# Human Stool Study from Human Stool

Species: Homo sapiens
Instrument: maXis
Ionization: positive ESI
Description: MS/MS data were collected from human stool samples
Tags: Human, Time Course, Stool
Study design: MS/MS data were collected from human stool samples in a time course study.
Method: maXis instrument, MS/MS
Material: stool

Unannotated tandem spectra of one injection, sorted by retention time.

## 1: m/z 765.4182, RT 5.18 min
765.4136 (100)
763.4073 (18)
763.3138 (11)
762.9019 (15)
762.4086 (15)
754.1927 (9)
706.1428 (10)
640.2083 (9)
613.3338 (9)
606.2296 (10)
494.8316 (9)
471.6653 (9)
446.1306 (10)
440.1313 (10)
417.2075 (9)
411.1800 (12)
393.2073 (17)
305.1736 (20)
293.1845 (15)
291.1794 (9)
284.1003 (10)
261.1356 (11)
244.1152 (13)
243.1321 (11)
230.0909 (13)
221.1326 (10)
181.0517 (21)
180.1013 (21)
177.1133 (27)
173.0832 (14)
155.0672 (29)
143.0714 (11)
134.0887 (13)
133.0856 (28)
131.0704 (10)
113.0590 (11)

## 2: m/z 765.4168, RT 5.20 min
765.4183 (100)
763.4175 (20)
762.8929 (11)
762.4081 (11)
762.2959 (9)
578.2397 (10)
569.3142 (12)
557.2540 (9)
550.2377 (12)
525.2951 (13)
521.1866 (10)
475.2336 (9)
473.2194 (9)
457.2123 (10)
448.2250 (9)
437.2311 (12)
419.2211 (11)
393.2067 (14)
373.1729 (9)
355.1884 (10)
343.1639 (9)
309.0859 (9)
295.1526 (10)
287.1498 (9)
271.0638 (10)
264.1864 (9)
211.1477 (9)
180.1034 (26)
176.1031 (10)
168.1015 (14)
164.0694 (9)
156.0735 (18)
155.0682 (27)
137.0572 (11)
133.0847 (16)
111.0426 (14)

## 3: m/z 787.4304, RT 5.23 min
787.4261 (100)
785.2896 (11)
784.9399 (20)
784.4103 (36)
769.3022 (15)
627.2454 (10)
595.3425 (10)
531.3463 (11)
525.2953 (12)
486.1374 (10)
482.1966 (12)
468.1489 (10)
467.1849 (11)
463.2477 (11)
437.2350 (17)
414.1624 (10)
407.1053 (10)
386.1446 (10)
331.1812 (11)
307.1216 (10)
288.1193 (11)
231.1291 (10)
217.1086 (11)
217.0887 (10)
210.1109 (11)
205.1016 (12)
180.1011 (26)
177.1108 (19)
168.0995 (17)
165.0561 (12)
159.0625 (11)
155.0686 (14)
133.0856 (25)
126.0921 (14)
113.0569 (10)
99.0426 (13)

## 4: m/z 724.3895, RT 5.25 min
724.3887 (100)
722.3789 (5)
601.3157 (5)
600.3093 (23)
599.4011 (5)
599.3058 (77)
599.1622 (4)
581.2987 (2)
495.2777 (3)
475.3011 (2)
475.2295 (11)
474.2225 (35)
473.2111 (6)
470.2592 (3)
456.2081 (3)
436.1650 (3)
420.2338 (2)
419.1871 (3)
419.1450 (3)
372.1751 (3)
311.2007 (3)
308.1107 (3)
307.1323 (3)
306.1382 (2)
305.1851 (3)
298.1453 (3)
293.1898 (4)
271.1035 (3)
259.1834 (3)
234.1910 (3)
180.1015 (11)
178.0846 (3)
160.0706 (4)
134.0950 (4)
127.0415 (3)
121.0665 (3)

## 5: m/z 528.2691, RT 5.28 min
528.2685 (97)
522.2222 (14)
510.2674 (32)
510.2492 (23)
485.2784 (20)
484.2784 (53)
404.2191 (20)
403.1975 (18)
348.1294 (16)
327.1703 (17)
299.1654 (15)
296.6745 (14)
293.1783 (15)
287.9474 (17)
274.1162 (15)
258.1120 (16)
237.1530 (16)
237.0957 (14)
236.0904 (50)
204.1003 (15)
194.1150 (32)
193.1055 (36)
192.1015 (100)
185.1680 (21)
180.1022 (81)
168.1019 (18)
166.0873 (19)
165.0530 (14)
162.0879 (15)
154.0719 (16)
137.0671 (15)
133.0848 (21)
132.0784 (15)
129.1072 (14)
119.0503 (14)
111.0406 (14)

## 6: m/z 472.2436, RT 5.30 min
348.1632 (4)
347.1589 (17)
304.1729 (4)
303.1690 (19)
181.1042 (11)
180.1014 (100)
168.1004 (7)
168.0644 (8)
124.0755 (5)

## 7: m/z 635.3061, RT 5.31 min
635.3060 (34)
633.2390 (3)
630.2505 (3)
618.2886 (2)
513.2327 (2)
512.2296 (9)
511.2247 (40)
510.2219 (100)
509.2268 (2)
508.1991 (3)
490.1614 (2)
469.2573 (5)
451.2039 (3)
450.2032 (3)
450.1230 (3)
437.1688 (2)
388.1167 (2)
359.1253 (2)
345.1788 (3)
345.1425 (3)
344.1699 (13)
344.1300 (9)
343.1291 (38)
336.1700 (2)
329.1832 (3)
329.1530 (3)
327.1763 (2)
313.0690 (5)
235.1094 (3)
224.1222 (2)
181.1066 (4)
180.1021 (16)
178.0854 (2)
168.1019 (4)
136.1141 (3)
108.0758 (3)

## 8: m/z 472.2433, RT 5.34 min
470.2694 (3)
348.1592 (4)
347.1582 (17)
345.1817 (3)
304.1725 (4)
303.1687 (16)
293.1835 (7)
275.1785 (3)
181.1032 (12)
180.1012 (100)
169.1053 (3)
168.1004 (29)
168.0652 (9)
166.0856 (3)
150.0922 (4)
140.0677 (2)
139.0383 (6)
138.0923 (3)
126.0904 (3)
108.0796 (4)

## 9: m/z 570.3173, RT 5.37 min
570.3168 (100)
496.1599 (12)
470.2618 (16)
447.1173 (20)
438.2351 (15)
429.1743 (11)
376.1507 (10)
360.0857 (13)
353.1639 (10)
327.1591 (10)
305.1650 (10)
302.1712 (13)
293.1878 (13)
289.1555 (11)
284.1100 (14)
280.1232 (10)
279.1483 (14)
278.1412 (27)
265.1189 (11)
257.1522 (12)
249.1635 (13)
239.0765 (10)
225.1475 (9)
223.1494 (10)
217.1124 (10)
211.1434 (11)
188.0773 (10)
181.1044 (14)
180.1020 (36)
178.0855 (10)
168.0992 (12)
155.0698 (12)
150.0887 (14)
136.0701 (11)
133.0884 (11)
99.0428 (12)

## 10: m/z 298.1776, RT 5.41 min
286.1627 (19)
285.1585 (100)
284.1528 (7)
283.1411 (6)
273.1560 (14)
272.1499 (30)
271.1425 (25)
270.1362 (12)
269.1271 (9)
267.1515 (9)
241.1689 (9)
227.1539 (9)
226.1460 (18)
225.1376 (29)
214.1410 (7)
213.1389 (30)
212.1304 (28)
211.1219 (27)
199.1198 (7)
198.1155 (15)
180.0999 (26)
179.0919 (8)
178.0840 (41)
166.0854 (70)
164.0694 (9)
160.0739 (13)
152.0690 (28)
148.0767 (12)
136.0745 (8)
134.0951 (9)
134.0585 (7)
132.0818 (9)
126.0911 (42)
124.0752 (13)
122.0956 (7)
108.0819 (13)

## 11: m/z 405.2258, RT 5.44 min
368.1635 (6)
364.0918 (7)
362.0729 (5)
346.0855 (5)
321.6560 (4)
319.1342 (3)
319.0537 (3)
318.0504 (25)
314.0553 (6)
288.0778 (4)
288.0226 (7)
287.0304 (6)
286.0256 (100)
283.1005 (4)
279.1049 (4)
272.8409 (4)
271.1892 (3)
267.1461 (4)
258.0317 (23)
257.1649 (3)
251.1535 (5)
237.0767 (3)
213.1050 (5)
211.1075 (5)
181.0987 (5)
181.0679 (4)
180.1007 (5)
166.0941 (6)
157.1030 (5)
152.0651 (3)
148.0815 (3)
138.0871 (4)
119.0515 (3)
110.0737 (3)
109.0990 (3)
95.0521 (5)

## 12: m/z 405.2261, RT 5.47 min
390.1076 (3)
364.0916 (4)
346.0865 (5)
323.1273 (3)
320.0509 (5)
319.0533 (3)
318.0991 (4)
318.0518 (19)
311.1758 (2)
304.0302 (4)
288.0207 (8)
287.0298 (11)
286.0258 (100)
283.0705 (3)
274.1117 (3)
262.1412 (3)
259.0204 (4)
258.0312 (14)
254.0800 (2)
248.1319 (2)
237.1504 (3)
231.0350 (3)
224.0688 (3)
224.0331 (4)
215.1093 (2)
203.0840 (3)
191.0886 (2)
190.0822 (3)
181.1008 (3)
180.1036 (5)
171.0763 (2)
168.1009 (3)
165.0627 (3)
155.0876 (2)
147.1178 (3)
145.1065 (4)

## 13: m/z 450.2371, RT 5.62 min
450.2362 (6)
448.3413 (2)
432.3354 (7)
431.3338 (38)
430.3297 (100)
327.1582 (3)
326.1566 (16)
325.1533 (71)
310.1305 (5)
274.2227 (3)
273.2203 (7)
255.2088 (6)
251.1153 (2)
250.1100 (5)
180.1012 (3)
161.1314 (3)
156.1028 (3)
147.1174 (2)
140.1066 (2)
129.0734 (3)
128.0699 (17)
100.0768 (2)

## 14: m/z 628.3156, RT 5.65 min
626.2797 (24)
594.3358 (41)
593.3306 (66)
549.3556 (24)
548.3533 (29)
503.2466 (25)
489.3390 (29)
488.3332 (52)
470.3250 (26)
470.2552 (35)
469.2504 (29)
468.2436 (89)
397.2047 (30)
377.1649 (25)
344.1710 (31)
343.1664 (26)
331.1600 (24)
329.1456 (24)
325.1574 (23)
305.1886 (32)
303.1683 (44)
281.2254 (31)
267.1510 (24)
220.1348 (24)
202.0795 (25)
196.0870 (26)
194.1181 (23)
181.1033 (26)
180.1005 (100)
176.0768 (26)
160.0805 (24)
150.0876 (38)
133.0625 (24)
126.0909 (36)
108.0815 (27)
100.0433 (23)

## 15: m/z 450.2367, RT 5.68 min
432.3330 (6)
431.3331 (40)
430.3310 (100)
429.3204 (23)
412.3210 (4)
327.1530 (4)
327.0934 (3)
326.1576 (18)
325.1536 (60)
310.1298 (6)
293.1244 (4)
273.2208 (10)
266.1378 (3)
256.2125 (4)
255.2118 (7)
251.1183 (4)
250.1048 (3)
180.1022 (6)
171.1174 (4)
168.1036 (5)
166.0825 (3)
162.1432 (3)
162.0910 (3)
161.1317 (6)
156.1000 (3)
146.0609 (4)
140.1065 (4)
133.1015 (3)
129.0721 (4)
128.0701 (18)
127.0377 (3)
126.0920 (3)
120.0806 (4)
110.0614 (3)
108.0838 (3)
100.0761 (4)

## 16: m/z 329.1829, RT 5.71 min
329.1845 (100)
327.2625 (11)
311.1339 (9)
290.1576 (7)
270.0766 (7)
266.0833 (7)
259.1353 (7)
253.2083 (7)
246.1290 (7)
244.0689 (11)
243.0792 (9)
231.1367 (8)
229.1028 (7)
227.1602 (8)
225.0638 (8)
224.2087 (7)
211.1432 (8)
196.0555 (8)
191.0914 (7)
191.0337 (10)
182.0852 (7)
180.0999 (11)
179.0799 (13)
159.0862 (8)
155.0579 (9)
153.1210 (7)
152.0956 (9)
150.0886 (12)
148.0685 (18)
146.0998 (7)
140.9845 (7)
128.1468 (7)
125.9422 (7)
125.1160 (7)
123.0964 (8)
121.0692 (8)

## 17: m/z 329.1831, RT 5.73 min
329.1816 (100)
319.1639 (7)
238.0754 (9)
237.0682 (10)
233.0902 (6)
228.1307 (7)
228.1067 (6)
227.1639 (9)
225.0011 (6)
224.0896 (7)
224.0629 (6)
222.1686 (7)
221.0572 (7)
204.1078 (7)
203.1151 (7)
203.0372 (7)
197.0939 (7)
191.1354 (7)
191.0859 (6)
191.0475 (7)
183.1109 (7)
182.1099 (7)
180.0969 (11)
167.0831 (10)
164.1115 (7)
152.0896 (11)
150.0772 (7)
148.0719 (10)
142.0936 (6)
135.0514 (6)
133.0663 (8)
119.0502 (7)
111.0434 (7)
108.0806 (7)
99.0288 (6)
76.8971 (9)

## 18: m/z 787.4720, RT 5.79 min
595.3569 (3)
576.7067 (4)
557.5125 (4)
482.1750 (4)
481.2888 (5)
479.2636 (4)
463.2677 (5)
449.1432 (4)
445.2603 (4)
424.2572 (4)
409.2403 (4)
362.1001 (5)
359.1546 (4)
345.1966 (4)
314.0931 (4)
309.2088 (5)
308.2017 (31)
307.2014 (100)
293.1873 (6)
289.1882 (7)
259.0873 (3)
247.1801 (16)
235.1066 (3)
229.1527 (3)
183.1205 (4)
182.1168 (68)
181.1044 (6)
180.0993 (18)
174.0806 (4)
173.0828 (4)
169.1099 (5)
168.0961 (5)
164.1052 (9)
155.0767 (5)
137.0588 (4)
122.0965 (4)

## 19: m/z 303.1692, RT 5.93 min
272.0965 (12)
245.0945 (12)
229.1916 (8)
229.1314 (10)
216.0485 (9)
201.0542 (71)
193.0904 (9)
187.0670 (16)
186.0715 (9)
182.1111 (9)
182.0809 (11)
181.1039 (9)
180.1014 (100)
180.0750 (9)
179.0934 (11)
172.1138 (11)
171.0467 (17)
167.0533 (8)
164.0704 (42)
162.0883 (11)
161.1359 (8)
143.0797 (10)
143.0486 (24)
138.0883 (22)
136.0746 (48)
135.0415 (13)
133.0945 (15)
127.0913 (9)
126.0913 (11)
124.0735 (14)
122.0646 (9)
120.0798 (18)
117.0710 (8)
115.0535 (10)
106.0628 (14)
105.0712 (8)

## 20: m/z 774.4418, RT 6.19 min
774.4402 (100)
651.3453 (10)
650.3611 (42)
649.3622 (78)
601.1672 (7)
593.3441 (7)
483.2632 (9)
482.2660 (16)
472.2442 (12)
471.2711 (7)
470.2597 (9)
468.2418 (11)
468.1665 (7)
462.2502 (7)
436.1995 (7)
434.1386 (8)
360.1244 (8)
359.2837 (7)
359.1833 (7)
358.1878 (19)
357.1799 (82)
351.1542 (7)
343.1604 (8)
325.0621 (9)
303.1554 (8)
296.1343 (7)
293.1828 (10)
291.1702 (9)
234.0785 (9)
231.1126 (7)
210.0718 (9)
197.1048 (9)
181.1038 (12)
180.1013 (63)
173.0831 (10)
155.0690 (21)

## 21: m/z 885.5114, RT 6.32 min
885.5068 (100)
883.4887 (50)
761.4205 (41)
760.4282 (43)
759.4293 (12)
759.3962 (17)
758.4378 (16)
758.4031 (13)
714.4021 (11)
596.3520 (11)
594.3293 (19)
593.3349 (27)
592.3746 (11)
592.3214 (13)
591.3108 (25)
590.2888 (15)
581.3148 (14)
547.1788 (12)
506.1582 (13)
472.1803 (12)
469.2533 (14)
468.2463 (44)
466.2399 (18)
405.1506 (11)
368.1208 (11)
344.1701 (13)
343.1678 (71)
310.1073 (14)
303.1687 (21)
299.1142 (13)
293.1929 (17)
181.0517 (14)
180.1011 (33)
155.0717 (23)
143.0643 (11)
126.0895 (20)

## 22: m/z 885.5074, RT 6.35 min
885.5067 (100)
883.4821 (32)
882.4777 (15)
881.4747 (10)
762.4326 (14)
761.4263 (18)
760.4233 (47)
758.4002 (21)
634.3474 (11)
633.3302 (12)
595.3367 (14)
594.3336 (16)
593.3345 (27)
592.3246 (16)
591.3195 (24)
589.3010 (13)
581.2380 (9)
576.1179 (11)
470.2535 (12)
469.2509 (24)
468.2474 (44)
466.2279 (29)
464.2047 (9)
456.2500 (14)
344.1666 (10)
343.1642 (50)
331.1719 (12)
305.1813 (15)
287.0774 (9)
251.9474 (9)
181.1036 (10)
180.1020 (31)
168.0996 (13)
155.0693 (22)
151.0396 (14)
141.0560 (15)

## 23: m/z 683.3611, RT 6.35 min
596.3570 (10)
506.2022 (7)
470.2678 (10)
415.1577 (7)
392.1889 (9)
391.1845 (28)
388.2067 (7)
379.1775 (8)
377.1651 (7)
373.1424 (8)
370.1054 (8)
329.1866 (13)
320.2014 (13)
319.2010 (24)
304.1783 (8)
303.1716 (19)
293.1870 (17)
268.1126 (8)
267.1054 (17)
266.0998 (100)
265.1295 (9)
231.1456 (6)
222.1118 (10)
220.0974 (17)
205.1061 (10)
204.1011 (28)
195.1179 (12)
194.1166 (32)
180.1025 (24)
177.0551 (7)
176.1031 (7)
168.0994 (11)
166.0869 (8)
146.1644 (6)
137.0610 (10)
126.0890 (9)

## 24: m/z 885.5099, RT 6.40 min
885.5076 (100)
883.4896 (17)
882.4780 (7)
881.4742 (8)
784.1929 (6)
764.3203 (8)
762.4192 (6)
761.4275 (10)
760.4285 (34)
759.4251 (8)
742.3184 (6)
685.2246 (6)
633.3172 (10)
594.3331 (37)
593.3339 (57)
591.3076 (9)
581.3264 (10)
574.3174 (8)
538.8181 (6)
511.2061 (7)
510.1814 (6)
478.1618 (6)
470.2546 (6)
469.2525 (14)
468.2470 (43)
466.2347 (10)
457.2379 (8)
456.2478 (16)
361.1738 (7)
343.1655 (36)
303.1715 (8)
277.1786 (6)
181.0651 (6)
180.1015 (28)
173.0825 (11)
155.0672 (13)

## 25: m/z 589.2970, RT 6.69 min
589.2943 (21)
586.6255 (17)
586.3840 (17)
573.2988 (17)
466.2264 (35)
466.1405 (31)
455.3615 (17)
431.1411 (17)
415.1381 (20)
369.1888 (17)
357.1545 (19)
344.1701 (17)
343.1611 (34)
335.6877 (18)
330.0913 (40)
316.1326 (18)
301.1669 (21)
299.1684 (20)
299.0450 (21)
295.1734 (20)
287.1355 (22)
275.1723 (23)
238.1131 (19)
203.0863 (19)
189.1564 (17)
180.1014 (100)
178.0845 (17)
168.0971 (28)
163.0950 (18)
155.0688 (27)
134.0991 (33)
130.0825 (17)
126.0923 (23)
120.0772 (30)
108.0873 (19)
105.0316 (17)

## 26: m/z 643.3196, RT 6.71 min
629.2287 (24)
591.3338 (21)
584.7590 (19)
573.2512 (18)
549.7533 (16)
517.2348 (17)
500.2813 (17)
484.2448 (17)
456.2569 (19)
433.2239 (19)
433.1927 (30)
431.1685 (23)
421.0804 (18)
414.1828 (22)
400.2132 (18)
357.1689 (18)
345.1682 (25)
343.0995 (18)
337.1132 (26)
333.1448 (18)
304.1723 (29)
303.1720 (46)
303.1407 (26)
301.1517 (16)
290.1542 (17)
288.1465 (18)
232.1777 (22)
205.1172 (16)
181.1668 (19)
181.1058 (40)
180.1008 (100)
180.0635 (16)
173.0775 (29)
155.0699 (19)
148.0788 (21)
108.0878 (16)

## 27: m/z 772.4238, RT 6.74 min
772.4291 (100)
648.3378 (14)
647.3453 (34)
646.3372 (13)
629.1738 (13)
609.3166 (13)
540.2496 (13)
539.7461 (12)
527.9202 (12)
522.2266 (13)
494.1481 (19)
489.0257 (13)
485.2277 (13)
482.2673 (14)
481.1871 (16)
478.2376 (25)
462.1840 (13)
451.1718 (15)
435.1873 (15)
427.2884 (13)
377.1757 (18)
363.2281 (17)
359.2112 (16)
357.1758 (25)
333.0815 (14)
314.1056 (16)
305.1744 (16)
303.1680 (23)
293.1879 (16)
222.1153 (17)
180.0998 (52)
168.1046 (17)
162.0912 (12)
155.0679 (30)
127.0780 (22)
123.1185 (13)

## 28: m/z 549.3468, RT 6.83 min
549.3466 (33)
547.3652 (45)
547.3269 (31)
531.0951 (12)
529.3273 (12)
507.3311 (13)
489.2460 (12)
475.2751 (12)
450.2143 (13)
426.2702 (30)
425.2723 (12)
424.2538 (26)
423.2475 (25)
422.2424 (100)
406.1960 (12)
391.1702 (18)
364.6923 (12)
362.2159 (16)
362.1534 (13)
343.1513 (14)
301.1878 (25)
300.1833 (35)
299.1787 (42)
299.0591 (14)
271.1447 (15)
257.1602 (12)
256.1522 (16)
255.1471 (36)
184.0734 (18)
180.0997 (21)
178.0811 (12)
168.0993 (28)
152.0677 (16)
123.0579 (15)
111.0079 (12)
66.0959 (14)

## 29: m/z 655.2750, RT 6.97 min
655.2725 (100)
636.4126 (4)
597.2664 (5)
596.3222 (3)
596.2647 (3)
542.7044 (3)
468.2990 (3)
447.1980 (4)
420.1702 (3)
385.2346 (4)
359.1573 (3)
317.1458 (3)
315.1695 (3)
315.0654 (3)
308.1460 (3)
303.1661 (3)
296.1044 (3)
295.1097 (5)
294.1088 (6)
293.1829 (4)
291.1658 (4)
272.1255 (3)
271.1321 (3)
238.1077 (4)
233.0320 (3)
218.1146 (4)
205.1822 (3)
186.8801 (3)
181.1007 (3)
180.0999 (12)
166.0855 (2)
165.0883 (3)
159.0898 (3)
149.1934 (3)
137.0236 (2)
124.0573 (3)

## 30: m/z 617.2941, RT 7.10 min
615.3896 (7)
615.1802 (7)
547.3043 (7)
530.2381 (6)
495.2287 (7)
456.1632 (7)
446.2010 (7)
396.3249 (7)
348.2030 (9)
335.1831 (7)
324.1954 (6)
313.1518 (7)
302.1552 (15)
301.1533 (15)
292.1815 (11)
291.1674 (16)
287.1408 (10)
283.1394 (17)
273.1535 (17)
272.1262 (23)
241.1370 (9)
240.2579 (6)
237.1571 (7)
227.1134 (8)
203.1178 (6)
181.1079 (7)
180.0997 (15)
178.0844 (7)
168.1035 (14)
166.0867 (24)
150.0925 (12)
149.0801 (22)
148.0749 (100)
130.0679 (9)
94.0643 (6)
73.9777 (6)

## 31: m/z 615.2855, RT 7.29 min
595.3942 (15)
585.1682 (12)
555.2155 (13)
500.1083 (13)
491.1488 (16)
473.1999 (12)
457.0983 (12)
449.2321 (12)
429.0640 (13)
415.1708 (13)
404.0875 (14)
403.1505 (18)
394.1835 (13)
370.2210 (12)
345.1832 (16)
340.1752 (18)
333.6516 (15)
323.1326 (16)
315.1687 (13)
312.2782 (13)
311.1366 (15)
299.1423 (30)
293.2132 (17)
293.1840 (16)
263.0669 (13)
243.1322 (13)
213.1254 (12)
202.0860 (16)
181.1028 (23)
180.1021 (100)
170.1041 (13)
168.1061 (15)
166.0825 (20)
149.0598 (26)
148.0763 (19)
126.0539 (13)

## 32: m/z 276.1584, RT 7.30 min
274.2715 (8)
256.2625 (4)
249.1288 (3)
213.0180 (3)
206.9765 (6)
206.1146 (6)
202.0589 (10)
201.0556 (31)
188.9843 (6)
175.1118 (3)
173.0561 (5)
171.0433 (10)
170.9607 (4)
159.0411 (9)
157.0682 (3)
153.0178 (3)
152.0603 (3)
147.1150 (3)
145.1116 (3)
145.0621 (5)
144.0545 (7)
143.0483 (9)
137.0487 (5)
136.0499 (8)
135.0435 (100)
133.0947 (5)
121.0256 (4)
119.0839 (3)
118.0720 (3)
117.0610 (3)
116.0604 (4)
115.0544 (17)
107.0540 (3)
99.9866 (5)
93.0684 (3)
88.0747 (3)

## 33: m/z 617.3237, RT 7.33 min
615.3587 (4)
540.0102 (4)
475.1609 (5)
473.1613 (6)
452.1905 (4)
438.1703 (4)
378.6717 (4)
377.2264 (4)
373.9597 (4)
369.1091 (4)
367.1548 (4)
351.1883 (4)
333.0856 (4)
325.1546 (7)
316.1714 (5)
315.1722 (13)
314.1556 (5)
313.1548 (8)
294.1860 (4)
293.1836 (7)
286.1292 (4)
276.1641 (4)
236.1077 (3)
233.1664 (5)
229.1771 (4)
203.1154 (4)
202.0791 (14)
198.0551 (5)
181.1051 (9)
180.1011 (100)
168.1042 (13)
152.0536 (6)
149.0702 (3)
148.0767 (5)
137.0590 (4)
129.1084 (4)

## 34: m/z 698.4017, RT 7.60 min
415.2742 (7)
415.2226 (2)
414.2698 (34)
413.3408 (3)
413.2666 (100)
412.2631 (2)
411.2564 (2)
326.1362 (2)
310.1364 (5)
309.1308 (4)
308.1259 (26)
180.1029 (3)

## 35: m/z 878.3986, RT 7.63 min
593.2635 (5)
457.1943 (3)
456.6919 (4)
327.1402 (3)
326.1372 (18)
310.1342 (5)
309.1303 (35)
308.7014 (3)
308.1300 (100)

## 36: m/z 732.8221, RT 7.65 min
591.2554 (4)
590.7583 (8)
590.2538 (9)
468.7043 (2)
468.2051 (4)
458.6903 (3)
458.1980 (7)
457.6944 (25)
457.1927 (69)
456.6917 (100)
449.6859 (4)
449.1946 (3)
448.6894 (10)
448.1878 (30)
447.6857 (44)
348.1107 (5)
330.1015 (5)
323.1284 (6)
315.1295 (4)
314.1234 (19)
312.0922 (5)
305.1169 (16)
299.1495 (3)
298.1451 (6)
286.1449 (6)
213.0546 (7)
201.0556 (3)
112.0777 (2)

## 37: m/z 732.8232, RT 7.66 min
591.2601 (3)
590.7583 (11)
590.2551 (11)
468.1988 (3)
458.6873 (3)
458.1972 (7)
457.6938 (24)
457.1927 (55)
456.6913 (100)
449.1882 (2)
448.6880 (14)
448.1871 (26)
447.6866 (50)
348.1088 (8)
330.1039 (8)
323.1293 (5)
315.1256 (2)
314.1237 (18)
312.0922 (3)
306.1202 (4)
305.1174 (17)
298.1427 (5)
287.1463 (3)
286.1454 (7)
213.0529 (4)
201.0532 (2)
112.0758 (4)

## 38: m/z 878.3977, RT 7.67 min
593.2625 (4)
590.7576 (2)
457.1938 (4)
456.6917 (5)
327.1390 (4)
326.1371 (21)
310.1328 (5)
309.1298 (38)
308.7011 (3)
308.1297 (100)

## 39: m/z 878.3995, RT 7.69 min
593.2630 (3)
457.1943 (2)
456.6916 (4)
327.1405 (3)
326.1371 (17)
310.1338 (4)
309.1302 (34)
308.7015 (3)
308.1299 (100)

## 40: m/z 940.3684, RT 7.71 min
755.2384 (4)
741.7138 (4)
673.2414 (6)
658.2430 (4)
657.2375 (7)
656.2371 (48)
655.2311 (65)
654.3462 (4)
653.2909 (6)
653.2393 (6)
652.2821 (5)
651.2804 (8)
615.3415 (4)
612.0128 (4)
590.2772 (4)
589.8137 (4)
527.1911 (3)
512.6603 (3)
407.1157 (9)
406.1173 (50)
390.1192 (4)
389.1108 (26)
388.1061 (100)
385.1946 (4)
372.1052 (5)
371.1024 (12)
370.0969 (41)
286.1426 (13)
280.7817 (3)
215.0686 (3)
180.1013 (7)
173.0797 (4)
165.7948 (4)
161.1264 (4)
149.8723 (4)
110.0739 (4)
